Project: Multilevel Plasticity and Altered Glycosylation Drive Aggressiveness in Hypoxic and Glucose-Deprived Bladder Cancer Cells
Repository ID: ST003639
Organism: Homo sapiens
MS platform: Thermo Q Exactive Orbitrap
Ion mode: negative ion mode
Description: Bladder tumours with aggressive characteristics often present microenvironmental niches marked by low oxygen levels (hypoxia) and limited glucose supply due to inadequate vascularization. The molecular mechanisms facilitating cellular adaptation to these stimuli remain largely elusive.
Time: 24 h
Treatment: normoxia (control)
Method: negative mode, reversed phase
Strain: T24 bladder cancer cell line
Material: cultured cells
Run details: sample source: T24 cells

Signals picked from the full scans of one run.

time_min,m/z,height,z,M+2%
5.45,134.9138,9.2e4,-,-
5.45,132.9910,7.8e4,-,-
5.45,108.9878,7.5e4,-,-
5.45,119.9381,6.9e4,-,-
5.47,265.8781,4.9e5,-,-
5.47,143.9090,1.5e5,-,-
5.47,92.9190,1.4e5,-,-
5.47,211.0360,9.8e4,-,-
5.47,296.9826,9.3e4,-,-
5.47,744.1872,8.9e4,-,-
5.47,731.1442,8.8e4,-,-
5.47,178.8802,8.4e4,-,-
5.47,154.9737,8.3e4,-,-
5.47,157.8626,7.2e4,-,-
5.47,256.8389,6.8e4,-,-
5.49,124.8904,4.1e5,-,-
5.49,230.9865,3.3e5,-,-
5.49,223.0287,2.9e5,-,-
5.49,373.0976,2.9e5,-,-
5.49,166.8914,1.9e5,-,-
5.49,202.9610,1.7e5,-,-
5.49,240.0591,1.1e5,-,-
5.49,340.9888,1.1e5,-,-
5.49,619.1752,1.0e5,-,-
5.49,274.8920,9.6e4,-,-
5.49,372.9892,6.8e4,-,-
5.49,290.8044,5.5e4,-,-
5.52,292.8980,2.7e5,-,-
5.52,357.9792,2.5e5,-,-
5.52,179.9218,2.2e5,-,-
5.52,184.9503,1.0e5,-,-
5.52,320.9029,9.0e4,-,-
5.52,311.8714,8.2e4,-,-
5.52,229.9645,6.1e4,-,-
5.54,189.8650,1.4e5,-,-
5.54,225.9092,1.3e5,-,-
5.54,283.8760,7.2e4,-,-
5.54,163.8724,6.8e4,-,-
5.56,80.9737,6.5e4,-,-
5.58,332.7956,6.9e4,-,-
